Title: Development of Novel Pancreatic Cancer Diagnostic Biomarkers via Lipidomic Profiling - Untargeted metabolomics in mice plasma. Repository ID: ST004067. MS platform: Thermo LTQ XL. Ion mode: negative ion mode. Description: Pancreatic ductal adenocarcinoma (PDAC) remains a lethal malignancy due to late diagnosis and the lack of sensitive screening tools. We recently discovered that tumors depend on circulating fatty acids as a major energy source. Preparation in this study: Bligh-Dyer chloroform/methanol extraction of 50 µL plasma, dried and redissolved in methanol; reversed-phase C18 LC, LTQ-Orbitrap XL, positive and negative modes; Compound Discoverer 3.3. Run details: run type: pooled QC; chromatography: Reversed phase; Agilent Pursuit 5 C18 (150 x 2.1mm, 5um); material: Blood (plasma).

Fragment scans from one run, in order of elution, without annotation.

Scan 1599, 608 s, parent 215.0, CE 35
171.0 100
169.1 73
197.1 42
170.0 42
153.1 32
183.2 21
215.1 17
143.0 17
146.9 16
102.9 13
171.8 13
185.9 13
157.2 13
126.2 13
155.2 13
185.2 12
187.0 11
144.1 10
157.8 8
139.3 6
201.3 4
87.0 4
122.9 4
114.9 3
146.0 3

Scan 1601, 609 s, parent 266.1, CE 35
182.0 100
223.3 99
96.9 51
199.1 49
221.1 27
235.3 26
138.0 24
142.9 19
239.2 19
219.0 17
237.2 15
251.1 11
139.2 11
225.0 11
205.8 10
153.0 10
181.2 10
144.7 9
224.3 9
207.3 9
133.1 8
112.9 7
205.1 7
209.3 6
202.8 6
249.9 6
222.0 6
127.1 5

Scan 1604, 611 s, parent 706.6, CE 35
660.9 100
660.2 17
661.8 4
403.5 4
377.3 3
687.9 3
638.4 3

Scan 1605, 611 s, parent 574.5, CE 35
507.6 100
531.8 51
505.5 45
529.8 44
506.8 37
516.7 13
555.6 12
527.7 12
546.1 10
557.5 9
534.0 9
307.6 6
309.0 4
439.6 3
436.8 3
437.8 3
487.1 3
361.6 3
554.7 3
495.5 3
333.3 2
448.9 2
544.8 2
321.4 2
183.3 2

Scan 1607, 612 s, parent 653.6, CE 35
607.8 100
585.2 9
517.4 7
608.8 6
610.0 6
506.3 4
565.6 3
606.7 3
615.8 3
353.4 3
635.7 2
470.6 2
633.0 2
447.4 2
420.8 2

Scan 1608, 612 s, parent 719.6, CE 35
700.0 100
698.8 85
701.8 58
675.9 51
255.4 34
391.4 31
700.8 29
651.9 28
673.1 26
582.5 24
650.7 22
409.4 21
674.9 21
657.9 19
583.8 18
683.1 17
534.9 16
662.2 15
492.8 12
323.2 11
652.6 10
681.1 10
659.9 9
674.1 9
661.0 8
224.9 6
244.1 6
587.7 6

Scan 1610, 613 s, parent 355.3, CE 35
311.5 100
309.4 43
287.2 30
286.2 18
310.4 15
297.2 14
337.5 12
295.3 9
271.1 8
338.5 7
280.0 7
267.1 6
312.6 6
322.4 5
269.3 5
293.2 5
276.0 5
255.3 5
244.0 4
228.0 4
181.0 4
241.4 4
292.1 4
235.2 4
281.5 3
219.2 3
171.1 3
283.7 3

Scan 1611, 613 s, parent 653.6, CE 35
607.7 100
608.7 18
607.0 12
635.0 4
415.7 4
620.8 4
592.8 3
564.1 2
593.7 2

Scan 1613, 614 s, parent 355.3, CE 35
311.5 100
337.4 30
309.3 29
286.3 28
287.3 22
293.2 15
336.4 15
310.5 10
297.3 10
283.4 8
215.2 8
338.3 8
278.3 7
267.7 7
295.9 7
256.5 6
284.2 6
139.1 5
261.3 4
320.2 4
319.2 4
324.5 4
308.4 4
312.4 4
225.3 4
199.1 4
322.6 4
294.5 3

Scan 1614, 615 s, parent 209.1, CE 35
164.1 100
165.0 73
181.0 72
84.1 53
141.0 43
166.1 31
92.6 28
163.1 25
195.2 22
139.9 21
179.1 17
135.8 16
193.0 13
151.2 13
177.1 10

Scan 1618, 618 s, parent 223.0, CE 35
155.1 100
179.1 60
195.2 51
194.1 35
208.2 23
196.3 23
177.1 21
151.2 20
139.1 17
181.0 16
223.1 10
145.0 9
192.1 8
178.2 5

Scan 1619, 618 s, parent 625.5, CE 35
579.8 100
581.7 29
489.7 23
609.4 19
598.8 18
493.0 15
491.5 15
240.8 14
397.4 13
552.9 11
421.6 10
284.8 10
605.8 10
565.8 9
558.6 5
551.8 5
490.4 5
546.9 3
488.4 2

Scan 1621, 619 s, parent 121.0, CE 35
76.8 100

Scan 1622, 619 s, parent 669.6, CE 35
623.7 100
624.8 9
622.6 3

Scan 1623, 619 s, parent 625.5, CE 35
579.7 100
565.9 31
488.7 26
341.6 22
490.1 20
283.4 16
419.0 14
323.4 10
325.8 10
607.7 10
491.0 10
525.2 9
605.5 9
588.9 7
439.2 7
477.7 7
606.9 7
582.0 7
519.1 7
342.5 7
553.8 6
447.2 6
580.5 6
351.4 6
480.0 5
340.5 4
557.0 4
420.8 3

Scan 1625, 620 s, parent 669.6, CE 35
623.7 100
624.8 8

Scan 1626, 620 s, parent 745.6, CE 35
699.7 100
700.8 14
677.0 3

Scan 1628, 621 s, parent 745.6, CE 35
699.9 100
700.9 9
698.7 4
675.9 3
676.9 2

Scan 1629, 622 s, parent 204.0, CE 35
161.1 100
159.1 61
204.3 56
74.9 55
98.9 42
177.0 41
189.2 32
148.7 32
137.1 31
108.8 26
71.0 24
127.9 17
130.5 16
135.0 14

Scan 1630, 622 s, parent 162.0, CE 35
119.2 100
100.9 98
130.9 35
142.8 23
120.0 23

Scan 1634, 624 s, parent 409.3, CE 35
341.1 100
391.4 17
365.5 13
342.5 13
364.4 9
363.4 7
323.4 5
392.5 5
337.4 4
336.6 4
347.2 4
126.8 3
251.2 3
309.5 3
320.4 3
307.6 2
281.4 2
239.1 2

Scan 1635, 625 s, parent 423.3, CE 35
355.2 100
379.8 16
378.5 14
356.2 10
361.4 9
363.2 7
405.5 6
366.5 6
325.3 4
406.6 4
377.2 4
205.4 3
311.6 3
353.6 3
359.0 3
126.8 3
394.5 3
272.1 3
236.4 3
287.2 2
337.8 2
321.4 2
199.1 2
385.0 2
183.3 2
305.4 2

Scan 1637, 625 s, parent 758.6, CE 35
281.3 100
494.7 47
689.9 19
282.2 16
691.0 13
309.5 13
689.1 7
713.9 6
692.0 6
711.8 6
495.7 6
466.5 5
712.9 5
700.0 5
697.7 4
620.8 4
431.7 3
716.2 2
476.8 2
622.8 2
310.7 2
376.0 2

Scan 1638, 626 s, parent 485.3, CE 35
469.6 100
439.3 50
280.1 43
421.5 40
429.5 31
471.3 27
470.6 25
416.8 22
428.5 15
422.6 13
353.1 13
441.6 12
413.5 12
412.7 10
427.3 10
440.3 8
349.2 8
455.5 8
357.5 8
372.5 7
367.7 7
277.1 7
425.7 7
356.4 6
457.7 6
452.7 6
307.2 5
281.2 5

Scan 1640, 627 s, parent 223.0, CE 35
154.6 100
205.0 66
194.9 56
177.9 37
179.1 31
192.0 29
155.2 26
223.1 25
193.0 20
153.1 17
145.9 14
194.2 14
180.0 13
168.2 11
206.2 10
113.0 10
164.1 9
151.5 7
189.2 7
160.7 7
137.8 6
139.0 5
207.9 5
181.0 5
196.2 4
149.1 4

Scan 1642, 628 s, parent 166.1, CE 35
122.1 100
106.9 93
122.8 91
150.9 67
150.1 53

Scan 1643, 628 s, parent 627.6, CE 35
580.4 100
581.3 75
492.7 72
490.9 67
299.5 62
594.6 61
582.0 60
198.2 57
567.3 50
559.8 46
583.7 40
271.2 40
383.3 39
558.7 31
489.4 29
363.7 27
393.2 27
460.9 26
549.0 26
519.6 20
515.3 18
608.1 16
611.0 15
596.8 13
344.8 8
309.4 8
550.7 8
365.7 7

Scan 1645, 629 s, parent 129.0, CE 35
84.4 100
61.6 95
85.0 67

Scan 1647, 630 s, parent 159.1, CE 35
113.1 100
59.0 100
89.9 40
141.0 39
115.0 38
86.8 35
97.0 30
130.8 26
128.8 14
100.7 13
99.9 13
116.0 13
90.9 9

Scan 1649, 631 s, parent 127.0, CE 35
84.9 100
109.1 29
68.9 27
82.9 21
99.1 21
70.8 10

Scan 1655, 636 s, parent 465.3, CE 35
397.4 100
420.6 21
421.6 16
396.4 15
447.6 15
418.6 14
338.4 11
403.5 11
398.4 10
422.7 9
337.3 7
434.7 7
311.4 7
419.4 5
395.4 5
393.6 5
404.3 5
407.6 4
405.7 3
351.2 3
327.3 3
433.5 3
239.2 3
363.4 3
202.9 3
437.2 2
448.3 2

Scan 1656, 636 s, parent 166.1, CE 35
137.1 100
138.0 62
121.1 52
123.1 49
92.9 43

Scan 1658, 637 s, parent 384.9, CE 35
316.9 100
248.8 81
339.2 4
112.9 3
338.4 3
325.4 3
255.3 3
283.4 3
366.6 2
340.9 2
199.2 2
273.3 2

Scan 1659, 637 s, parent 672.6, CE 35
625.7 100
605.8 36
603.7 31
629.6 14
604.5 12
624.8 11
536.7 8
623.8 7
534.8 6
572.8 6
535.7 6
255.4 6
537.3 6
475.6 5
443.3 4
588.9 4
452.4 4
453.2 4
531.3 4
417.8 3
415.5 3
628.1 3
391.3 3
521.1 3
655.5 3
534.0 3
653.8 2
399.0 2

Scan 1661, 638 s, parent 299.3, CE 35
253.4 100
255.4 56
231.2 53
230.5 43
254.2 42
237.1 30
282.8 27
199.1 24
227.0 21
240.0 18
187.0 17
281.3 16
181.0 16
213.0 16
239.0 14
195.1 13
242.3 11
280.0 10
115.2 10
226.2 10
263.3 8
143.2 8
228.1 7
271.4 7
240.7 7
223.4 6
219.6 6
270.2 6

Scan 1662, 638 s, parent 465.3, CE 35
397.5 100
421.6 59
420.4 29
403.4 20
447.6 13
417.3 12
376.6 12
398.4 11
347.2 11
227.1 10
401.8 10
419.6 8
418.2 7
337.6 6
393.6 5
265.2 5
237.4 5
351.5 5
395.5 5
352.6 4
225.2 3
328.4 3
367.2 2

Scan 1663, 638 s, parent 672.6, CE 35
625.9 100
626.7 37
603.7 31
604.9 28
625.0 24
605.9 21
535.2 15
627.9 10
623.7 8
629.9 8
641.6 7
644.0 6
255.3 5
654.2 5
536.9 5
295.5 5
613.8 5
637.7 4
602.5 4
488.7 4
534.3 4
501.6 3
249.1 3
479.6 3
487.2 3
541.1 3
431.4 2
611.7 2

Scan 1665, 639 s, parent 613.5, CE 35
356.6 100
477.7 96
476.7 88
478.7 77
329.4 65
545.8 61
357.5 54
568.2 48
545.1 29
569.8 19
328.6 18
553.6 15
567.0 13
251.4 12
297.5 12
580.4 10
296.1 10
276.3 10
265.4 10
270.4 9
271.2 8
570.6 6
542.6 6
523.6 5
586.9 4

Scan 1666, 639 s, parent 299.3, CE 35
253.2 100
230.3 63
270.8 42
281.3 32
269.5 31
231.3 28
225.3 16
237.3 13
227.3 13
280.3 13
255.2 12
256.3 12
239.2 11
197.0 9
155.2 9
209.1 9
145.3 9
242.2 7
278.1 7
201.0 7
282.1 6
174.2 6
186.2 6
258.1 6
175.0 5
254.3 5
162.9 5
267.2 5

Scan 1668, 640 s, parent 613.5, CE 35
477.7 100
478.6 56
329.7 46
314.5 30
545.5 29
569.9 27
236.9 26
566.7 23
328.5 22
552.4 21
357.3 20
544.6 17
409.1 16
476.8 15
541.9 14
582.1 13
513.3 13
293.7 10
523.9 9
520.0 9
553.6 9
310.5 9
570.7 8
296.8 8
568.9 7
479.6 5
389.6 5
567.9 4

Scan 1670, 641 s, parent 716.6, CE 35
647.9 100
671.8 59
649.0 39
580.7 27
674.1 25
605.7 23
673.3 22
433.5 19
670.8 19
659.9 18
680.7 16
637.7 11
590.1 11
649.8 10
434.6 9
281.6 9
444.7 9
670.1 7
438.7 7
589.4 7
685.1 6
578.6 6
602.2 5
619.7 5
652.6 5
627.5 5
391.3 5
406.5 4

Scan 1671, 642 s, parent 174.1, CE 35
146.9 100
131.0 88
86.1 54
143.0 34
160.0 26
101.2 16
71.1 12
143.9 12

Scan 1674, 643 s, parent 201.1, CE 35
155.1 100
157.0 61
182.9 32
139.2 26
158.0 20
169.0 20
159.0 20
129.1 18
140.1 17
132.9 16
141.0 13
87.0 13
173.0 9
184.1 9
127.8 9
74.9 9
124.5 8
108.9 8
100.9 6
171.1 5
117.0 4

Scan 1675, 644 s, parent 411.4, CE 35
343.5 100
365.4 94
366.7 85
367.6 79
342.6 76
363.9 59
349.6 54
283.2 46
350.6 39
351.6 37
380.5 29
393.7 27
339.3 26
381.5 26
379.3 22
258.4 22
394.5 21
155.0 20
307.5 20
375.6 18
368.7 17
143.0 16
275.5 15
325.4 14
376.4 13
378.4 11
329.1 10
309.5 10

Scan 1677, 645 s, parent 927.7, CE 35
799.9 100
859.7 92
867.5 64
858.9 26
858.0 15
860.7 6
880.0 5
868.5 5
865.9 4
791.8 3
653.4 3
779.8 3
796.8 3
327.3 3
857.4 2
793.7 2

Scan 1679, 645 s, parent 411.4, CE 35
365.3 100
366.8 71
367.6 71
342.6 44
350.6 29
393.6 26
339.6 23
349.4 22
368.4 20
239.0 20
392.5 14
394.7 14
382.2 13
351.5 12
344.4 12
279.4 11
343.5 10
391.4 8
296.1 7
256.4 7
363.5 6
348.3 6
369.7 6
253.3 5
299.5 5
223.1 5
171.0 4
125.9 4

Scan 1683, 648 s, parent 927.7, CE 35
859.5 100
799.9 60
867.6 54
857.9 8
790.5 4
882.3 4
865.8 3
906.1 3
796.3 3
880.7 2

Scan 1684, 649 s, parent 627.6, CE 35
580.8 100
559.6 27
583.7 25
583.1 23
584.7 22
581.8 20
435.7 17
444.5 14
210.1 14
376.3 13
560.7 13
357.5 12
285.1 9
255.4 9
315.3 9
388.5 9
248.7 8
591.7 7
550.5 7
490.9 7
585.6 7
187.2 6
449.6 6
215.9 6
492.9 5
298.7 5
325.2 4
595.4 4

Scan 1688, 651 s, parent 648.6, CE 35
392.5 100
618.8 66
367.5 41
366.5 31
616.8 28
619.9 25
349.4 23
393.7 19
408.6 17
263.3 17
579.8 12
600.7 10
617.7 9
601.8 9
603.8 8
368.5 6
606.2 5
350.5 5
237.3 5
409.4 4
580.7 4
444.9 2
512.5 2
611.3 2
577.4 2
298.4 2
583.5 2

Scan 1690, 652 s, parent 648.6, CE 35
392.6 100
618.9 67
366.5 51
367.4 41
619.7 37
616.9 35
349.4 23
263.4 20
393.6 19
600.7 18
408.4 17
579.8 16
618.1 15
237.2 11
603.8 8
368.6 7
512.7 7
581.6 6
264.5 5
513.7 4
580.6 4
409.6 4
511.2 3
602.0 3
574.2 3
604.8 3
350.5 3
589.6 3

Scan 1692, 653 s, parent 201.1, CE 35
155.1 100
139.2 33
171.1 30
156.1 29
157.1 24
132.9 18
173.0 16
183.2 15
127.9 14
127.0 14
182.0 12
129.0 11
141.0 8
170.0 8
168.9 8
131.0 7
158.0 5
72.9 5
112.2 5
184.0 4
113.1 3
158.8 3
